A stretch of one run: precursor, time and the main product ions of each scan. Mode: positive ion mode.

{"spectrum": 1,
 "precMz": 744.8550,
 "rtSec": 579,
 "mz": [158.960, 200.948, 213.020, 226.946, 270.978, 336.922, 377.236, 378.910, 404.913, 472.917],
 "relInt": [6, 100, 4, 24, 18, 35, 6, 4, 7, 9]}

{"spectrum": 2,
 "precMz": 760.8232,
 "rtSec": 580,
 "mz": [158.963, 200.950, 216.924, 218.920, 226.951, 352.897, 389.264, 390.252, 757.609, 758.601],
 "relInt": [14, 11, 32, 17, 100, 8, 46, 11, 16, 11]}

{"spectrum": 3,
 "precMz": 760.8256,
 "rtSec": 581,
 "mz": [158.963, 200.951, 216.921, 218.922, 226.951, 352.903, 389.264, 390.270, 757.619, 758.626],
 "relInt": [15, 21, 50, 19, 100, 14, 46, 14, 26, 18]}

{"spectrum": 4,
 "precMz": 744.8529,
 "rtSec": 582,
 "mz": [135.001, 158.967, 200.911, 200.952, 218.922, 226.946, 242.940, 270.974, 336.931, 377.231],
 "relInt": [9, 8, 7, 100, 8, 23, 7, 19, 28, 6]}

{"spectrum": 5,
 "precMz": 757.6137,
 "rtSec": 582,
 "mz": [184.071, 200.948, 216.924, 226.955, 352.894, 362.928, 389.270, 420.864, 420.889, 757.610],
 "relInt": [16, 16, 43, 91, 30, 21, 48, 19, 21, 100]}

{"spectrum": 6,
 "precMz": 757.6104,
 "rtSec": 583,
 "mz": [158.963, 184.073, 200.953, 216.921, 226.946, 336.920, 389.201, 389.264, 390.259, 757.602],
 "relInt": [39, 16, 24, 49, 70, 12, 15, 100, 19, 51]}

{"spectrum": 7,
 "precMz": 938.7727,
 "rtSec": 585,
 "mz": [158.960, 200.947, 226.951, 294.932, 326.899, 336.924, 352.901, 362.926, 394.875, 472.903],
 "relInt": [16, 25, 100, 11, 9, 16, 14, 35, 11, 12]}

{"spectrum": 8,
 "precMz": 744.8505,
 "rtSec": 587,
 "mz": [135.002, 158.963, 184.068, 200.948, 226.950, 268.949, 270.969, 336.924, 404.910, 472.889],
 "relInt": [10, 10, 6, 100, 13, 8, 16, 26, 6, 5]}

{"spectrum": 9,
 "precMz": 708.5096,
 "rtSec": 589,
 "mz": [200.952, 216.922, 226.946, 495.263, 496.262, 551.329, 552.329, 607.394, 608.387, 663.446],
 "relInt": [35, 19, 20, 70, 26, 100, 27, 73, 24, 37]}

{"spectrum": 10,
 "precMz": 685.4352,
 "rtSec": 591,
 "mz": [216.924, 685.434],
 "relInt": [1, 100]}

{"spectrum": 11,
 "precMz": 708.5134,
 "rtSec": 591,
 "mz": [200.951, 226.946, 439.203, 495.262, 496.271, 551.329, 552.325, 607.394, 608.378, 663.460],
 "relInt": [48, 39, 18, 78, 40, 100, 27, 59, 21, 32]}

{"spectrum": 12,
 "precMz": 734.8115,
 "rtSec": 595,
 "mz": [135.000, 158.962, 184.060, 200.951, 216.926, 226.951, 294.944, 336.932, 349.197, 362.931],
 "relInt": [9, 34, 7, 35, 10, 100, 10, 10, 6, 13]}

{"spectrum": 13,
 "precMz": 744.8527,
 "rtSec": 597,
 "mz": [135.003, 158.966, 200.949, 201.962, 226.950, 270.977, 336.920, 338.915, 362.894, 685.430],
 "relInt": [19, 16, 100, 7, 38, 39, 43, 13, 9, 11]}

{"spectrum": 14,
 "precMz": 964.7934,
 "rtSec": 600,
 "mz": [200.952, 216.921, 218.916, 226.948, 352.898, 353.899, 354.888, 362.918, 420.878, 430.905],
 "relInt": [12, 24, 11, 100, 19, 8, 9, 9, 24, 10]}

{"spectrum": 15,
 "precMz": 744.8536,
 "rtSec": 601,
 "mz": [134.999, 158.965, 200.949, 226.949, 265.958, 270.973, 336.926, 404.887, 404.917, 472.895],
 "relInt": [17, 19, 100, 44, 9, 48, 24, 9, 8, 8]}

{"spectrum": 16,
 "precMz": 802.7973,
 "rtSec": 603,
 "mz": [158.962, 200.950, 226.949, 252.875, 270.976, 294.931, 336.930, 362.931, 430.904, 460.841],
 "relInt": [23, 35, 100, 6, 10, 9, 8, 13, 9, 6]}

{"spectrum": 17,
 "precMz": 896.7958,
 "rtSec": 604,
 "mz": [134.998, 158.950, 200.950, 216.922, 226.951, 284.906, 352.893, 362.921, 420.883, 556.860],
 "relInt": [13, 18, 13, 29, 100, 11, 28, 34, 15, 11]}

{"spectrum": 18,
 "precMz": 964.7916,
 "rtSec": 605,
 "mz": [158.967, 200.956, 216.887, 216.925, 226.952, 352.894, 362.926, 420.879, 430.911, 437.200],
 "relInt": [16, 16, 15, 28, 100, 32, 16, 22, 29, 16]}

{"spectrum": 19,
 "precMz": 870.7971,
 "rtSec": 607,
 "mz": [158.965, 200.953, 216.919, 226.949, 227.958, 270.976, 294.926, 362.922, 394.881, 430.910],
 "relInt": [26, 26, 13, 100, 11, 14, 9, 38, 9, 16]}

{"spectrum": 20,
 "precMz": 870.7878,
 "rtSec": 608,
 "mz": [158.959, 200.949, 226.950, 270.976, 294.942, 326.900, 336.926, 362.922, 394.884, 430.908],
 "relInt": [11, 19, 100, 11, 10, 6, 6, 21, 6, 13]}

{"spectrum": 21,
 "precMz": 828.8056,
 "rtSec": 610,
 "mz": [158.964, 200.957, 216.919, 218.918, 226.949, 270.971, 294.938, 352.891, 362.927, 420.877],
 "relInt": [19, 11, 17, 15, 100, 10, 18, 18, 17, 12]}

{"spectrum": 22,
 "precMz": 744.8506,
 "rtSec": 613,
 "mz": [135.003, 158.963, 200.951, 201.957, 226.951, 270.978, 336.920, 342.207, 349.198, 404.912],
 "relInt": [15, 13, 100, 6, 33, 20, 19, 6, 5, 11]}

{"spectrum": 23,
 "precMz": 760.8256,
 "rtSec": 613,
 "mz": [135.000, 158.962, 200.953, 216.921, 218.917, 226.950, 294.935, 352.893, 362.931, 389.270],
 "relInt": [6, 19, 15, 43, 11, 100, 7, 10, 10, 15]}

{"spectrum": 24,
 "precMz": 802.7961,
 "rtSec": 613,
 "mz": [158.963, 200.953, 216.923, 226.951, 227.950, 270.971, 294.943, 336.924, 362.932, 430.914],
 "relInt": [20, 15, 14, 100, 6, 12, 8, 6, 16, 15]}

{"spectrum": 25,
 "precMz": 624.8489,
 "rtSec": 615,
 "mz": [158.961, 200.954, 216.920, 218.919, 226.949, 539.989, 558.016, 621.924, 622.032, 623.031],
 "relInt": [22, 11, 24, 14, 55, 11, 11, 8, 100, 28]}

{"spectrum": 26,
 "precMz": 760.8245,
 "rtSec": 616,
 "mz": [158.962, 200.952, 216.920, 218.916, 226.950, 270.975, 336.922, 352.890, 389.252, 420.889],
 "relInt": [31, 18, 51, 13, 100, 11, 7, 14, 7, 10]}

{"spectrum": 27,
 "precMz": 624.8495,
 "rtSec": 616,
 "mz": [158.964, 200.951, 216.922, 226.949, 270.979, 478.002, 540.004, 622.029, 622.924, 623.033],
 "relInt": [24, 19, 38, 49, 8, 9, 25, 100, 8, 23]}

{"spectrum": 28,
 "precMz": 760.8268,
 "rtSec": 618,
 "mz": [135.000, 158.960, 200.950, 216.922, 218.919, 226.903, 226.948, 352.896, 362.923, 389.258],
 "relInt": [19, 22, 24, 40, 21, 16, 100, 15, 17, 19]}

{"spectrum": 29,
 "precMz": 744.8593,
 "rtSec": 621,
 "mz": [135.001, 158.959, 200.887, 200.948, 226.951, 270.973, 336.927, 377.227, 378.227, 404.921],
 "relInt": [14, 9, 7, 100, 63, 35, 36, 44, 12, 16]}

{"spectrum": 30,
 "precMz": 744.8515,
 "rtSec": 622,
 "mz": [134.998, 158.961, 200.952, 226.915, 226.949, 269.995, 270.975, 336.926, 377.229, 378.233],
 "relInt": [16, 15, 100, 5, 29, 8, 24, 23, 36, 8]}

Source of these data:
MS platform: maXis
This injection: run type: blank; method: positive mode LC-MS/MS, maXis
Study: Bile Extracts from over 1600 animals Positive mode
